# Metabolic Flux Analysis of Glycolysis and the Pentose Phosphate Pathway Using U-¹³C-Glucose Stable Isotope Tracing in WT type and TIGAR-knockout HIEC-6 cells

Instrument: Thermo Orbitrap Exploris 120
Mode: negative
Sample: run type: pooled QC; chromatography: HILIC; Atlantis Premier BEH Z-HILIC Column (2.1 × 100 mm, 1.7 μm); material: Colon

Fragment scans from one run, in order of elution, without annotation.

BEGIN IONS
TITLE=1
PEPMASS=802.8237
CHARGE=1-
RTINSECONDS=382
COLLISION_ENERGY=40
56.988 3
100.140 3
115.050 3
148.167 3
201.071 47
202.056 4
202.079 91
203.087 100
END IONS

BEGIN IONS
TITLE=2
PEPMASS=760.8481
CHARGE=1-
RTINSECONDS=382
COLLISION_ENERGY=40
78.959 3
201.072 46
202.079 99
203.087 100
264.181 4
736.705 3
END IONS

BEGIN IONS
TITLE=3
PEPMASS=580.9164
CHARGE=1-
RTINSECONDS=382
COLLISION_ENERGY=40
139.991 3
201.072 56
202.053 3
202.079 100
203.087 91
330.101 3
384.469 3
482.945 4
END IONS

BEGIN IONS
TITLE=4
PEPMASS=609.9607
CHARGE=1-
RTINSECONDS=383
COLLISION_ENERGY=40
201.071 49
202.079 90
203.087 100
219.083 4
300.853 3
518.727 3
538.268 3
549.937 4
END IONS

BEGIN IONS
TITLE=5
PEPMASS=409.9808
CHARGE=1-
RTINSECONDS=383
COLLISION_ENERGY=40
113.012 3
163.896 12
201.071 54
202.079 97
203.087 100
280.939 30
END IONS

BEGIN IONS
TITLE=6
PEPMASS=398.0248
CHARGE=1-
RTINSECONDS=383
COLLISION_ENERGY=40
74.922 3
201.024 3
201.072 57
202.079 94
203.053 4
203.087 100
240.001 3
272.064 14
316.054 5
374.323 4
398.024 20
END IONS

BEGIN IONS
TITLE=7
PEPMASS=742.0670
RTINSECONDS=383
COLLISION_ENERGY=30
62.933 3
149.881 3
201.071 48
202.079 96
203.087 100
303.790 3
453.449 3
620.019 5
END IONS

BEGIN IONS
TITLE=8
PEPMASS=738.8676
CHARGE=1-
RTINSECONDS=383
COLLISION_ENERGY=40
96.958 3
152.098 3
201.071 49
202.079 100
203.087 98
END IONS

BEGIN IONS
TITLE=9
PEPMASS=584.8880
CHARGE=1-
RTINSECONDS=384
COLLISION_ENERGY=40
78.959 9
201.071 54
202.058 2
202.079 90
203.087 100
217.860 3
233.854 18
295.811 6
335.801 11
350.899 13
566.875 5
584.886 18
END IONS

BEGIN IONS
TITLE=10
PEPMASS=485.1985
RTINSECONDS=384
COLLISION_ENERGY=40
59.014 8
154.187 3
201.071 47
202.079 95
202.977 4
203.087 100
219.082 4
221.067 7
485.200 18
END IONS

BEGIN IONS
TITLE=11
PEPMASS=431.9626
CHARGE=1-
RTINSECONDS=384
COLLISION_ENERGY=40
157.818 3
201.072 53
202.079 96
203.087 100
280.940 6
320.747 3
321.690 3
END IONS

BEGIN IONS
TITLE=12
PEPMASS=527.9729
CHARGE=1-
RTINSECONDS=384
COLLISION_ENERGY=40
78.959 20
89.864 3
134.047 6
146.914 3
158.925 18
184.195 3
201.071 47
202.079 86
203.087 100
219.082 4
278.872 9
325.075 3
354.350 3
429.995 16
513.427 3
527.968 9
END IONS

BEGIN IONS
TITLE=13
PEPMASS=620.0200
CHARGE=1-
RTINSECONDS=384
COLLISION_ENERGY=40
78.959 18
79.892 3
120.971 3
134.048 5
158.925 12
189.778 3
201.072 52
202.079 98
202.978 5
203.087 100
272.957 6
408.013 9
579.656 3
583.805 3
620.018 6
END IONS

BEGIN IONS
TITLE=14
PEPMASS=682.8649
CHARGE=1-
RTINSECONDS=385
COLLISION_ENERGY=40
59.014 3
78.959 3
95.911 3
201.071 38
202.079 100
203.087 90
223.139 3
233.854 5
313.821 4
498.781 3
584.888 5
END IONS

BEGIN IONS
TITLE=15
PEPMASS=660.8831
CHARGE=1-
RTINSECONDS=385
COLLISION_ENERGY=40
78.959 5
201.025 3
201.072 44
202.079 90
203.087 100
295.809 5
313.821 8
544.896 3
562.911 9
607.135 3
END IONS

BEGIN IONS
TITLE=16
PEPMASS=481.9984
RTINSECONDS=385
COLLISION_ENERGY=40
59.014 12
78.959 5
141.018 6
146.971 3
201.072 45
202.079 92
203.087 100
232.856 5
235.974 6
250.867 5
360.981 6
END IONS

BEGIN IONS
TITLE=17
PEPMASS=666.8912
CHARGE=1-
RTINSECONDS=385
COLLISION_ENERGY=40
78.959 3
201.071 46
202.079 91
203.087 100
219.083 3
375.798 4
570.041 3
606.872 7
END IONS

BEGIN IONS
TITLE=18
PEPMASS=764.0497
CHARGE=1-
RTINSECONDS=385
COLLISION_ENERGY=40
78.959 11
79.888 3
134.047 4
158.925 5
201.072 51
202.079 99
203.051 4
203.087 100
219.083 4
248.211 3
294.939 5
408.019 4
429.996 4
607.123 3
626.721 3
642.001 7
END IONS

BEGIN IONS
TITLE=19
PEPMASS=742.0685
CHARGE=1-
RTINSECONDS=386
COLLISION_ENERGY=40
78.959 15
158.926 6
201.071 53
202.079 95
203.052 3
203.087 100
309.943 3
620.018 3
621.028 6
621.338 3
END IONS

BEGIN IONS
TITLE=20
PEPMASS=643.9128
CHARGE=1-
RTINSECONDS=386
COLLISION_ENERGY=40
78.959 4
201.072 47
202.054 2
202.079 91
202.978 3
203.087 100
343.293 3
END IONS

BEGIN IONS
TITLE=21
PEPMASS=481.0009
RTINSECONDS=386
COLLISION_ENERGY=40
59.014 11
59.939 4
78.959 3
201.072 47
202.079 90
203.087 100
234.976 6
264.925 6
334.902 3
END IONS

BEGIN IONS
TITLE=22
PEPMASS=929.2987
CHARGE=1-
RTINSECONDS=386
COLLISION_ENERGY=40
59.014 3
95.103 3
201.071 49
202.055 2
202.079 97
203.087 100
407.953 3
461.555 3
614.570 3
738.654 3
END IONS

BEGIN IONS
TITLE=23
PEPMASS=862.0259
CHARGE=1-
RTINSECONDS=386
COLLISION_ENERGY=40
78.959 5
201.071 48
202.079 92
203.087 100
642.004 5
END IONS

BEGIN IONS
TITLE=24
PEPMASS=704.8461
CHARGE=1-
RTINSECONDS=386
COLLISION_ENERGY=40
201.072 45
202.079 100
202.979 3
203.087 96
219.084 3
303.798 3
358.383 3
423.824 3
584.102 3
END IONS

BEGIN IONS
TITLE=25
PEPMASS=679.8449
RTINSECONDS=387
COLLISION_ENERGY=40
201.071 56
202.079 98
203.087 100
409.846 3
409.920 3
619.830 4
663.021 3
END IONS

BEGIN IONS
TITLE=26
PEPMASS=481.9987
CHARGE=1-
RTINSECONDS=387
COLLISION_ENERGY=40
59.014 6
78.960 6
201.072 48
202.079 99
203.087 100
233.854 11
251.862 4
350.902 4
END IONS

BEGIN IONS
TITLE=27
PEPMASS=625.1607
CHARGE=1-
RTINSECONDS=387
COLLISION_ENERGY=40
143.047 4
195.983 3
201.072 51
202.079 100
203.087 92
END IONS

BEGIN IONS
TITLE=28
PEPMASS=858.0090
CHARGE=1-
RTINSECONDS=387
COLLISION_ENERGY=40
57.086 3
81.993 3
201.072 55
202.079 97
203.087 100
211.169 3
224.826 4
274.856 4
558.732 3
618.247 4
END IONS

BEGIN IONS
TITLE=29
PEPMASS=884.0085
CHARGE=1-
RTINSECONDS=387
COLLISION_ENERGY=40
147.041 3
201.072 45
202.057 2
202.079 91
203.051 3
203.087 100
210.986 3
639.421 3
834.585 4
END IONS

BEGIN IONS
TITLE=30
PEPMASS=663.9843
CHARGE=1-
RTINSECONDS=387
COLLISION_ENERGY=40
57.941 3
78.959 7
85.865 3
201.071 50
202.079 90
203.087 100
241.908 3
523.309 4
END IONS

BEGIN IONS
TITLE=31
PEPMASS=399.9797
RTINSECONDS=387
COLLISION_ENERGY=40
59.014 10
123.910 3
140.127 3
141.017 5
199.846 3
201.072 55
202.079 100
202.978 5
203.087 88
218.942 3
235.974 6
251.998 3
360.658 3
END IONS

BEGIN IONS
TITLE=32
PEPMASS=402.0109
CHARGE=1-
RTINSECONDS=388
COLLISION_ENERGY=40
78.959 11
201.072 51
202.079 94
203.087 100
END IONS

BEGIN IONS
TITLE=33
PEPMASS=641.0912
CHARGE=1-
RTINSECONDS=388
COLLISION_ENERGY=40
51.015 3
78.959 3
133.997 3
179.779 3
201.071 46
202.056 5
202.079 88
203.087 100
508.239 3
544.056 3
END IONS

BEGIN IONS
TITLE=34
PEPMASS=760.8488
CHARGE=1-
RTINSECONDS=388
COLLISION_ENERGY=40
147.120 3
180.095 4
201.072 57
202.079 100
203.087 97
END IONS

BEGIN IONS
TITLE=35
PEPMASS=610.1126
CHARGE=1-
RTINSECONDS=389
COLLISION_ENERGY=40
201.072 53
202.079 100
203.087 98
253.049 4
500.178 3
END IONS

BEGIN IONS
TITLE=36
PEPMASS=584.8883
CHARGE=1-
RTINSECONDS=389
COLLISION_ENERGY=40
56.969 3
78.959 6
201.071 49
202.079 98
203.087 100
233.854 11
246.846 3
335.801 6
350.900 4
584.888 12
END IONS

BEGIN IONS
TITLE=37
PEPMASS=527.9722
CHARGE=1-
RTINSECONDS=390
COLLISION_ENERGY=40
57.994 3
70.087 3
78.959 7
123.091 3
158.925 8
201.072 53
202.079 100
203.087 95
239.737 3
240.103 3
247.183 3
429.995 10
END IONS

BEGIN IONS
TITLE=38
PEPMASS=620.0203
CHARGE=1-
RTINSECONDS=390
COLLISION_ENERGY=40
78.959 3
143.024 2
201.072 51
202.054 2
202.079 89
203.052 2
203.087 100
END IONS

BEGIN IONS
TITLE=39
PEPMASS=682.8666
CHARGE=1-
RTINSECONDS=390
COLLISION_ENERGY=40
201.071 49
202.079 86
202.980 2
203.033 2
203.087 100
219.082 3
408.055 2
END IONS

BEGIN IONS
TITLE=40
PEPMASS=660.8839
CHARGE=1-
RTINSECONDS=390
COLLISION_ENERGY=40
201.034 2
201.072 50
202.079 93
202.979 2
203.087 100
213.068 2
219.083 2
275.938 2
286.118 2
288.886 2
295.810 2
313.816 2
388.981 2
544.902 3
562.904 3
563.071 2
END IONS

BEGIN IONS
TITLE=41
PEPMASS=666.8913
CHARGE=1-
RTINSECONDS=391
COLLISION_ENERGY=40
171.219 2
184.933 3
201.072 52
201.095 2
202.079 91
202.978 2
203.087 100
216.970 2
219.082 4
232.955 3
361.997 4
375.792 3
END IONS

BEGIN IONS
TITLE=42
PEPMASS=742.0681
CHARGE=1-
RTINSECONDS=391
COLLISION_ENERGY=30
140.994 2
145.091 2
201.072 53
202.079 96
202.979 2
203.087 100
219.082 4
END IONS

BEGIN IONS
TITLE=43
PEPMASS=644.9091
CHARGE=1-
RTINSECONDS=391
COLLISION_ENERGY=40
201.072 59
202.079 95
202.979 2
203.087 100
219.082 3
309.739 2
336.336 2
370.970 2
607.135 2
END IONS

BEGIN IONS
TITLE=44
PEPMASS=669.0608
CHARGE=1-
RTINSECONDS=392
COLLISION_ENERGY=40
71.915 2
186.929 2
201.071 45
202.079 93
202.978 3
203.087 100
234.950 5
363.994 6
544.665 2
669.052 2
END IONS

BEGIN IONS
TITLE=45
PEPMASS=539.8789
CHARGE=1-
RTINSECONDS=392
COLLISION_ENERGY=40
67.973 2
70.003 2
70.969 1
78.959 3
82.935 2
201.072 48
202.079 100
203.087 100
233.854 2
295.810 3
313.821 6
521.870 4
END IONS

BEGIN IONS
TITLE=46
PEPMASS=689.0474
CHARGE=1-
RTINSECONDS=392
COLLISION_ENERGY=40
127.084 2
184.932 2
201.072 49
202.079 100
202.976 2
203.052 2
203.087 99
216.970 5
219.082 4
232.955 4
233.249 2
245.834 2
291.754 1
383.978 8
END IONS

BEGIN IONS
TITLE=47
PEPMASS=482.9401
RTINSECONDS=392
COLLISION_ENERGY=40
59.014 7
78.959 19
111.020 3
158.926 39
176.937 3
201.072 40
202.079 99
203.087 100
233.854 7
236.972 4
384.985 7
END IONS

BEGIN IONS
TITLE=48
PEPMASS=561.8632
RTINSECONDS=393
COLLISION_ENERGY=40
78.959 6
83.960 3
201.071 45
202.079 88
203.087 100
254.090 3
294.812 11
302.183 3
312.821 8
453.356 3
543.898 7
END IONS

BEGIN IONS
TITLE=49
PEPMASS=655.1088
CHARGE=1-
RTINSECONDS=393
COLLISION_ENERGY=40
81.065 3
144.893 3
167.044 3
201.071 53
202.079 96
203.087 100
251.148 3
265.104 3
306.077 4
343.730 3
655.110 4
END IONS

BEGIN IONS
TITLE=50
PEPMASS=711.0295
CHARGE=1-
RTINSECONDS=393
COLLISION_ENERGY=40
66.041 3
78.960 3
83.098 3
184.094 3
184.934 4
201.071 59
202.079 94
203.087 100
218.921 3
232.954 6
361.995 4
566.984 3
END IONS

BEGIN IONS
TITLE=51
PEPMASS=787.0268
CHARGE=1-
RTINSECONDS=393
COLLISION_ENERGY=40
78.029 3
201.071 56
202.079 89
203.087 100
232.954 4
299.122 3
305.733 3
383.976 3
689.048 3
END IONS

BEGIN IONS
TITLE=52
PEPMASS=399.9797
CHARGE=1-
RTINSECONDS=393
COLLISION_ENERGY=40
59.014 9
67.093 3
78.959 3
201.071 50
202.079 93
202.981 3
203.087 100
235.974 7
END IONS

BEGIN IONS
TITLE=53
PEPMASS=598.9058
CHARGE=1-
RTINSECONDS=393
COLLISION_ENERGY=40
201.071 56
202.079 91
203.033 3
203.087 100
219.081 4
294.812 4
538.882 4
END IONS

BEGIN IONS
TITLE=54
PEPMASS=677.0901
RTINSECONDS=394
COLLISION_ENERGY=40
74.880 3
150.018 3
167.045 4
201.071 48
202.079 93
203.087 100
262.089 3
326.044 9
677.084 4
END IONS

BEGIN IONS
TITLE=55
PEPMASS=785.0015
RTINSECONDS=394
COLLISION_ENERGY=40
122.093 3
201.071 48
202.079 93
203.049 3
203.087 100
233.952 3
END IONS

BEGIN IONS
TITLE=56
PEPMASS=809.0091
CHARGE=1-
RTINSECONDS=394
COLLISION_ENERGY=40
59.025 3
201.071 49
202.079 94
203.087 100
233.953 11
307.796 3
624.495 3
END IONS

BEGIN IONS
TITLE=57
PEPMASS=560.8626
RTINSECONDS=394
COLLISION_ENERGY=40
73.014 3
113.917 3
201.072 62
202.079 94
203.087 100
232.857 4
286.868 3
END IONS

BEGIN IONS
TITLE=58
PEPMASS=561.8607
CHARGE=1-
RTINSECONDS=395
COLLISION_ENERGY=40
78.959 10
152.118 3
201.072 51
202.054 2
202.079 96
203.087 100
233.854 9
263.930 3
295.811 9
313.820 24
332.885 4
335.810 3
336.802 4
350.899 4
409.842 5
544.899 23
END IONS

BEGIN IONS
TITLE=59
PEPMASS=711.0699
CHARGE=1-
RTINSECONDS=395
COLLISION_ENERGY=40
115.912 4
125.911 4
128.036 4
184.934 4
201.071 49
202.079 100
203.087 97
209.933 16
211.948 5
216.971 6
226.959 14
227.943 4
232.954 12
264.006 4
307.981 11
309.997 59
324.984 5
361.996 8
END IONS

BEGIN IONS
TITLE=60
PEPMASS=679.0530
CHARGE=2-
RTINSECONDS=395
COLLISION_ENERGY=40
51.250 2
71.743 2
122.630 2
124.409 2
201.072 52
202.079 98
202.103 4
202.978 2
203.087 100
216.971 2
219.083 3
220.088 2
232.953 3
233.953 6
234.950 3
362.998 3
832.796 2
836.764 2
END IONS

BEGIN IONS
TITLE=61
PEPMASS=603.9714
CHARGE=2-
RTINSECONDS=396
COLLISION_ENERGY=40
71.787 2
78.959 4
88.328 2
116.929 2
158.927 2
178.389 2
201.033 2
201.071 47
202.057 2
202.079 93
203.087 100
233.951 2
313.822 2
323.029 2
402.992 3
539.875 2
942.573 2
1197.117 2
END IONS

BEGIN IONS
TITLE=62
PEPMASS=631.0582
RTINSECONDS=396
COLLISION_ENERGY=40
159.040 2
173.932 2
181.937 2
201.071 51
202.079 87
202.978 2
203.087 100
204.148 2
209.933 5
219.081 3
226.959 5
266.910 1
309.996 16
END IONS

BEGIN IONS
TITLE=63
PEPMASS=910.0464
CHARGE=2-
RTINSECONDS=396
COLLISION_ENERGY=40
50.300 2
58.219 2
78.959 2
158.926 2
201.072 50
202.079 89
203.087 100
209.598 2
209.751 2
219.082 2
233.953 2
287.379 2
306.076 3
360.782 2
393.205 2
482.962 3
794.901 2
1212.627 2
END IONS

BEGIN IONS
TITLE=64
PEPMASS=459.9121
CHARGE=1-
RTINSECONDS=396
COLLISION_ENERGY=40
78.959 8
91.974 2
143.133 2
201.071 65
202.079 94
203.033 2
203.087 100
215.036 2
217.859 4
219.083 2
233.854 12
251.863 4
258.850 3
275.865 3
277.003 2
347.885 2
416.908 5
459.915 6
END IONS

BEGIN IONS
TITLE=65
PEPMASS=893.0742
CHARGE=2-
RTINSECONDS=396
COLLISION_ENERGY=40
75.227 2
109.510 2
128.036 3
143.047 3
163.244 2
175.988 2
179.530 2
201.071 53
202.054 2
202.058 1
202.079 96
203.087 100
219.082 4
587.137 2
773.340 2
END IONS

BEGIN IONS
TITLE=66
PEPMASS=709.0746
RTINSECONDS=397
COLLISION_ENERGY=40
96.960 2
201.072 52
202.079 100
202.977 3
203.053 2
203.087 97
207.937 3
219.083 3
224.964 2
230.189 2
240.893 2
305.986 2
306.076 3
308.004 9
483.130 2
611.155 2
END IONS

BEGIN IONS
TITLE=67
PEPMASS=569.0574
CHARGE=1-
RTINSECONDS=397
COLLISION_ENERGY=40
138.047 2
158.926 2
172.831 2
173.932 2
201.071 54
202.054 2
202.079 94
202.980 2
203.087 100
209.933 4
219.082 3
226.960 2
232.784 2
265.809 2
300.318 2
307.982 3
309.996 12
498.836 2
END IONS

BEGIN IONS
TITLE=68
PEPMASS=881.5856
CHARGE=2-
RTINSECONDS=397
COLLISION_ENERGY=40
51.531 2
57.113 1
58.603 2
69.633 2
84.122 2
96.795 2
114.465 2
158.925 3
201.071 49
202.079 96
202.978 4
203.035 2
203.087 100
337.389 2
482.962 2
611.149 2
1234.192 2
1290.137 2
END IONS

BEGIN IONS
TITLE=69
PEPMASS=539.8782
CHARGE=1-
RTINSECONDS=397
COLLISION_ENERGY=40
78.959 17
158.926 5
201.071 48
202.079 96
203.087 100
217.860 5
219.082 4
233.854 17
234.950 4
258.850 12
276.861 4
295.809 23
313.820 65
331.831 3
409.840 11
427.853 5
521.868 44
539.879 31
END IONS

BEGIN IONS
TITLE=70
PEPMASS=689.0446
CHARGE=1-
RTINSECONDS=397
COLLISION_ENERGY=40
69.948 3
110.079 3
116.910 4
184.933 4
189.962 4
201.072 51
202.079 99
203.087 100
232.955 3
233.952 52
273.908 3
362.994 15
372.372 3
383.976 6
384.975 13
416.953 7
END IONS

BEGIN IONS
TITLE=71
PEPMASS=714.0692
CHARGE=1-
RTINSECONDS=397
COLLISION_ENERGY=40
80.903 3
94.951 3
110.967 2
162.946 2
183.049 2
201.071 53
202.079 100
203.087 93
245.212 2
310.998 4
312.998 3
615.306 3
681.029 3
END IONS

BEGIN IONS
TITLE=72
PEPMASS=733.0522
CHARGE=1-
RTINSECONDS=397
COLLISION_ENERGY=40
181.170 3
201.072 44
202.079 100
203.087 100
219.081 3
274.344 3
529.167 3
607.121 4
END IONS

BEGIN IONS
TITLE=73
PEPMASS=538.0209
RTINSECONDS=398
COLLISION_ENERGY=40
53.048 3
169.947 3
184.933 8
201.033 4
201.071 56
202.079 98
203.052 3
203.087 100
206.042 3
216.971 6
232.954 12
359.984 4
END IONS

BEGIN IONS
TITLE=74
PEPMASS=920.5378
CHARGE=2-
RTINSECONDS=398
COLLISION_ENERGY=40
60.089 2
66.410 3
72.185 3
73.237 3
75.710 2
128.036 3
173.344 3
192.693 3
201.072 51
202.079 92
203.053 3
203.087 100
306.078 4
410.921 3
513.102 3
1056.961 3
1789.622 3
END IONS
